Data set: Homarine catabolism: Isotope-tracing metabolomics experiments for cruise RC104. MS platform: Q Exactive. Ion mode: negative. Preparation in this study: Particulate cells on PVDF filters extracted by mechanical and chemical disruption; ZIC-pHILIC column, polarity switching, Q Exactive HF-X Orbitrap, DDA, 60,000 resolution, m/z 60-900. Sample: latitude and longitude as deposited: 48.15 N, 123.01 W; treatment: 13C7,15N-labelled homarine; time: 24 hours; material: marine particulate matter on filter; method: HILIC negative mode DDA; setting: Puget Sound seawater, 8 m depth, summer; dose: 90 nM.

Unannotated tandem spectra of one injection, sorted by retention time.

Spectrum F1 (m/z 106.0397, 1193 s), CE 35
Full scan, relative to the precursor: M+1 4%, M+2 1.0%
    (64.0180 11)
    (65.0133 13)
    (79.0290 1)
    (106.0399 100)

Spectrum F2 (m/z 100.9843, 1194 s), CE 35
    (56.9945 80)
    (58.0286 84)
    (58.9224 15)
    (60.9918 24)
    (74.9925 100)
    (89.8617 16)

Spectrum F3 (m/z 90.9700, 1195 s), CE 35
    (50.0024 6)
    (59.9660 1)
    (61.9668 1)
    (62.0795 1)
    (74.9895 9)
    (90.9701 100)

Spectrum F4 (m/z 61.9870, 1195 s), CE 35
    (60.9919 1)
    (61.9871 100)
    (61.9952 43)

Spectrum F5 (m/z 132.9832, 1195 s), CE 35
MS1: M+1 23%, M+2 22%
    (65.0133 3)
    (67.0290 1)
    (74.9896 1)
    (74.9926 9)
    (82.0398 1)
    (91.0290 3)
    (92.0241 1)
    (92.0323 1)
    (93.0002 4)
    (106.0400 2)
    (132.9833 100)

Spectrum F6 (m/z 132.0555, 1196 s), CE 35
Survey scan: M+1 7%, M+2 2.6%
    (50.0024 5)
    (58.0285 4)
    (64.0180 8)
    (65.0133 19)
    (67.0289 69)
    (74.9925 12)
    (81.0445 24)
    (90.0166 4)
    (91.0289 100)
    (105.0446 30)
    (132.0556 84)

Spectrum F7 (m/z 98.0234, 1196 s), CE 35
    (62.0685 2)
    (66.0086 4)
    (72.9256 2)
    (72.9323 2)
    (73.0371 2)
    (80.0241 4)
    (98.0235 100)

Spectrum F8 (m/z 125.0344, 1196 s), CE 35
    (65.9972 37)
    (67.0289 86)
    (86.9477 23)
    (94.9709 18)
    (95.8630 17)
    (98.0234 29)
    (125.0346 100)

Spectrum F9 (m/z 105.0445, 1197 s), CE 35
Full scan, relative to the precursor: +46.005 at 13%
    (64.0180 28)
    (65.0132 7)
    (78.0336 2)
    (105.0446 100)

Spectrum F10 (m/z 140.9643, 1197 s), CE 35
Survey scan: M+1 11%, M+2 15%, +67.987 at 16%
    (63.9612 5)
    (74.9926 100)

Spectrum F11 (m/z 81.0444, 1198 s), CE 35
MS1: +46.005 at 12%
    (56.0849 1)
    (56.9049 1)
    (64.0181 5)
    (65.0133 17)
    (78.9576 1)
    (81.0446 100)

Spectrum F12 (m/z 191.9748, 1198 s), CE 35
    (55.0460 1)
    (55.9956 1)
    (74.9924 1)
    (83.0587 1)
    (151.0502 1)
    (187.2148 1)
    (191.9750 100)

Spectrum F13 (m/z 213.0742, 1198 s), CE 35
    (63.9612 10)
    (64.9690 21)
    (65.9685 1)
    (92.0493 3)
    (93.0527 3)
    (136.0427 3)
    (137.0462 2)
    (141.0006 4)
    (142.0041 5)
    (146.0965 1)
    (147.0999 7)
    (148.1122 1)
    (149.1155 12)
    (156.0116 2)
    (157.0151 2)
    (213.0780 100)

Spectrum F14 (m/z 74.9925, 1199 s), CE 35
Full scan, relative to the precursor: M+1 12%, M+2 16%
    (74.9926 100)

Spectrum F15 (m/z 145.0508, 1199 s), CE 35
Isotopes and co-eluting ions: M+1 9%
    (65.0132 6)
    (77.0134 12)
    (118.0399 100)
    (145.0511 37)

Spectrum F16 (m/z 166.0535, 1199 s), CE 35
    (74.9927 3)
    (79.9561 52)
    (80.9639 4)
    (81.0446 3)
    (82.0399 3)
    (97.0396 6)
    (109.0395 2)
    (124.0505 7)
    (124.0867 2)
    (139.0502 3)
    (166.0536 100)

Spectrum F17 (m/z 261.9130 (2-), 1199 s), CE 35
    (60.9920 13)
    (69.3276 10)
    (72.2040 9)
    (74.9926 39)
    (176.9256 9)
    (215.9369 13)
    (221.7266 18)
    (222.9427 14)
    (224.9425 15)
    (225.4431 11)
    (231.9490 19)
    (235.9335 15)
    (236.4339 10)
    (244.9394 23)
    (245.4399 12)
    (248.9240 17)
    (257.9286 100)
    (258.4295 39)
    (261.9135 59)
    (270.9193 48)
    (271.4188 23)
    (428.8868 15)

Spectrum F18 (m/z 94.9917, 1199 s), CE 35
    (76.9688 100)
    (94.9918 42)

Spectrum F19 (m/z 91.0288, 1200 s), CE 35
    (50.0024 21)
    (59.9660 5)
    (64.0180 4)
    (65.0133 3)
    (72.8941 2)
    (72.9149 2)
    (74.9895 36)
    (91.0289 100)

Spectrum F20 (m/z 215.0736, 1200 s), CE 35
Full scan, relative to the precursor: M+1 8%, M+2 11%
    (64.9690 1)
    (65.9570 10)
    (66.9648 23)
    (74.9925 3)
    (92.0492 3)
    (93.0525 3)
    (132.9831 3)
    (138.0385 3)
    (139.0419 2)
    (142.9966 3)
    (143.9998 4)
    (144.0081 4)
    (147.0998 7)
    (148.9609 28)
    (149.1154 14)
    (158.0073 2)
    (159.0109 2)
    (174.9404 6)
    (188.9536 2)
    (192.9509 5)
    (215.0735 100)

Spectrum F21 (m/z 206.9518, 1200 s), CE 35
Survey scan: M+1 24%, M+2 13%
    (74.9925 2)
    (132.9833 6)
    (188.9417 1)
    (206.9518 100)

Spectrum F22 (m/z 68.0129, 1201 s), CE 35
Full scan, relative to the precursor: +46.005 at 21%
    (50.0024 36)
    (65.9973 3)
    (68.0129 100)

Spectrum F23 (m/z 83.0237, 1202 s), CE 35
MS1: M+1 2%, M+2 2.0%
    (65.0133 2)
    (65.9972 1)
    (83.0238 100)

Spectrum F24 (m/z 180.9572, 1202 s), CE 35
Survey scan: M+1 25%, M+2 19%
    (74.9925 100)
    (140.9645 47)
    (158.9752 16)

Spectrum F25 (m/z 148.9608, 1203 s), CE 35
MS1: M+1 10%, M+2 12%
    (74.9925 54)
    (106.0399 2)
    (148.9609 100)

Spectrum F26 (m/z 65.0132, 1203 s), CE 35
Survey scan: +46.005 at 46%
    (64.0054 2)
    (65.0133 100)

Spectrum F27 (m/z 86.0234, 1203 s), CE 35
    (69.9742 5)
    (79.0963 5)
    (86.0235 100)

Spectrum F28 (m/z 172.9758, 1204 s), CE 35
    (65.0132 6)
    (74.9925 48)
    (90.9701 16)
    (91.0290 5)
    (119.0239 5)
    (131.0815 38)
    (132.0556 11)
    (132.9832 100)
    (146.0351 6)
    (154.9466 8)
    (154.9588 23)
    (172.9760 84)

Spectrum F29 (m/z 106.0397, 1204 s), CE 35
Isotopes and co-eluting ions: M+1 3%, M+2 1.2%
    (64.0180 10)
    (65.0132 14)
    (79.0289 1)
    (84.0627 1)
    (106.0398 100)

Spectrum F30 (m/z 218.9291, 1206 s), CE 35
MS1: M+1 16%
    (74.9925 100)
    (79.0410 48)
    (118.0777 43)
    (128.9884 42)
    (140.9281 42)
    (152.9538 79)
    (174.8978 40)
    (179.8276 47)

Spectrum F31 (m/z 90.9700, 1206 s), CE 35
    (50.0024 7)
    (51.9369 1)
    (59.9661 1)
    (64.0180 2)
    (74.9896 7)
    (90.9701 100)

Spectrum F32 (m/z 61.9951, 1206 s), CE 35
    (60.9919 1)
    (61.9871 100)
    (61.9952 44)

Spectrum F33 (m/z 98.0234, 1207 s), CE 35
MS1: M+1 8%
    (66.0085 3)
    (67.0984 2)
    (68.0242 2)
    (70.0286 3)
    (72.9247 2)
    (73.0577 2)
    (73.0629 2)
    (79.8953 2)
    (80.0132 2)
    (98.0235 100)

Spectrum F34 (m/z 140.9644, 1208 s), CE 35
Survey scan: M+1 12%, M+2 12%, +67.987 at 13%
    (63.9612 5)
    (74.9926 100)

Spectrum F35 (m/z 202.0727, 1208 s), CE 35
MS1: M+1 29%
    (65.0133 29)
    (65.9973 18)
    (66.0085 16)
    (74.9925 32)
    (82.0395 27)
    (106.0398 35)
    (120.0555 25)
    (121.0506 14)
    (124.0506 17)
    (132.0555 45)
    (133.0395 52)
    (133.0509 33)
    (134.0349 21)
    (148.0504 25)
    (161.0457 35)
    (172.9977 15)
    (175.0620 100)
    (202.0728 79)

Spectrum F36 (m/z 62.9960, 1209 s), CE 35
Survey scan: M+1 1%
    (60.9919 1)
    (62.9961 100)

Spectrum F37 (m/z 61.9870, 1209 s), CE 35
    (60.9919 1)
    (61.9871 100)
    (61.9952 46)

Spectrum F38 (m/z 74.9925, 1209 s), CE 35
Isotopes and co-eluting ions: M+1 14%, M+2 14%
    (74.9926 100)

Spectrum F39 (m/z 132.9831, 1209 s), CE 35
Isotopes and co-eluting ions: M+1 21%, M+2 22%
    (65.0133 3)
    (65.9973 1)
    (67.0289 1)
    (68.0322 1)
    (74.9925 7)
    (82.0397 1)
    (91.0288 3)
    (92.0241 1)
    (92.0322 1)
    (93.0001 4)
    (105.0446 1)
    (106.0398 4)
    (132.9832 100)

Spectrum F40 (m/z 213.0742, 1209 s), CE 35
    (63.9612 9)
    (64.9690 20)
    (65.9684 1)
    (92.0493 3)
    (93.0527 3)
    (136.0428 3)
    (137.0462 2)
    (141.0005 4)
    (142.0041 5)
    (146.0966 1)
    (147.0998 7)
    (148.1121 1)
    (149.1155 12)
    (156.0116 2)
    (157.0152 2)
    (213.0779 100)

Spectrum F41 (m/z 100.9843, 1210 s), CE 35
    (50.0335 13)
    (56.9946 86)
    (57.0334 20)
    (58.0286 86)
    (60.9919 31)
    (74.9926 100)
    (75.9439 13)
    (77.9756 14)
    (78.0755 19)

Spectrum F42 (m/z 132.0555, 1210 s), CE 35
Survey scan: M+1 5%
    (64.0180 5)
    (65.0133 16)
    (67.0289 67)
    (74.9926 10)
    (81.0446 22)
    (91.0289 100)
    (105.0446 30)
    (132.0556 86)

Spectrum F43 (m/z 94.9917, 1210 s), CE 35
    (76.9688 100)
    (94.9918 44)

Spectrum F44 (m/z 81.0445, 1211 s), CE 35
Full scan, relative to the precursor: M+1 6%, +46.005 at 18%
    (64.0181 4)
    (65.0133 17)
    (78.9577 1)
    (81.0445 100)

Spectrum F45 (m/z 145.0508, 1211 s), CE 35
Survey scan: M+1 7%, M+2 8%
    (64.0180 5)
    (65.0133 5)
    (77.0133 10)
    (118.0399 100)
    (145.0509 41)

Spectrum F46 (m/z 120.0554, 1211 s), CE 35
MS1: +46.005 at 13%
    (61.9871 1)
    (65.0133 6)
    (65.9973 2)
    (66.0031 1)
    (72.0831 1)
    (77.0133 1)
    (79.0289 4)
    (85.9329 1)
    (93.0082 1)
    (93.0445 1)
    (94.9918 4)
    (102.9339 1)
    (105.0320 2)
    (120.0556 100)

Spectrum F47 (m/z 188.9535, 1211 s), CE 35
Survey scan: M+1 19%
    (65.0132 4)
    (65.9973 5)
    (74.9925 10)
    (76.9902 8)
    (82.0397 5)
    (90.9701 33)
    (106.0400 6)
    (108.0553 6)
    (111.0076 4)
    (132.9833 18)
    (134.9808 10)
    (148.0510 5)
    (149.0825 5)
    (150.9584 41)
    (164.0456 5)
    (164.9386 100)
    (168.9603 5)
    (172.9636 4)

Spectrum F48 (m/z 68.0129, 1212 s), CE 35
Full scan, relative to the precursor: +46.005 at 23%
    (50.0024 36)
    (65.9973 3)
    (68.0129 100)

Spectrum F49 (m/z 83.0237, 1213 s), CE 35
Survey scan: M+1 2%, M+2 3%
    (65.0133 2)
    (83.0238 100)

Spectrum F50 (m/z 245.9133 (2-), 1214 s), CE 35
    (69.4434 7)
    (72.4960 8)
    (74.9926 61)
    (75.8053 7)
    (75.9932 10)
    (199.9383 8)
    (219.6747 13)
    (219.6869 11)
    (219.9338 41)
    (219.9444 11)
    (220.4339 7)
    (228.9498 10)
    (232.9234 100)
    (233.4237 33)
    (241.9398 25)
    (242.4391 11)
    (245.9125 17)
    (254.9294 16)
    (267.9174 6)
    (276.9241 6)
    (338.8957 14)
    (379.3425 6)

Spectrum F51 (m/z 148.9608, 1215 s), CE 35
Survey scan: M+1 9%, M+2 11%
    (74.9925 60)
    (106.0398 3)
    (148.9609 100)

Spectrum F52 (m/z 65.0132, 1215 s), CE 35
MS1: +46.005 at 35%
    (64.0054 2)
    (64.9690 1)
    (65.0133 100)

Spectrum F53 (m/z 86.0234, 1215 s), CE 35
    (52.1940 6)
    (54.3646 5)
    (59.0125 5)
    (66.4776 4)
    (68.7430 5)
    (69.2581 5)
    (77.8646 5)
    (86.0235 100)

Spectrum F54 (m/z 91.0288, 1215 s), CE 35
    (50.0024 30)
    (59.9661 3)
    (64.0053 2)
    (64.0180 4)
    (74.0751 2)
    (74.9895 27)
    (91.0289 100)

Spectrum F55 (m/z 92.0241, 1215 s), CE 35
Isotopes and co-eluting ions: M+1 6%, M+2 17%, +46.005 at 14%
    (50.0024 7)
    (65.0133 100)
    (92.0242 66)

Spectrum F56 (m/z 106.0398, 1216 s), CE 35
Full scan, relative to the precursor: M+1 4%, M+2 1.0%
    (64.0180 10)
    (65.0133 16)
    (106.0398 100)

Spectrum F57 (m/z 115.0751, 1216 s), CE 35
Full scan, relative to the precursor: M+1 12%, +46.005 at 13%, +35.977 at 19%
    (59.0126 6)
    (71.0125 5)
    (71.0489 19)
    (73.0395 25)
    (74.9926 65)
    (89.0131 6)
    (89.9926 4)
    (108.9883 6)
    (115.0753 100)

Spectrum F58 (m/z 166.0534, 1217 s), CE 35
    (65.0132 2)
    (74.9926 3)
    (79.9561 47)
    (80.9639 3)
    (81.0445 5)
    (82.0398 8)
    (83.0239 2)
    (83.0432 2)
    (97.0395 8)
    (107.0237 3)
    (109.0395 5)
    (123.0553 4)
    (123.0666 2)
    (124.0504 13)
    (125.0348 4)
    (136.0509 3)
    (139.0504 6)
    (166.0536 100)

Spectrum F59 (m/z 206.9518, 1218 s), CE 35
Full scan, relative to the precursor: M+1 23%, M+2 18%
    (74.9924 2)
    (132.9832 7)
    (148.9610 1)
    (188.9410 1)
    (206.9518 100)

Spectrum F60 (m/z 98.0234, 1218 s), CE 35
    (62.9139 2)
    (66.0085 3)
    (70.0287 2)
    (80.0241 2)
    (98.0235 100)
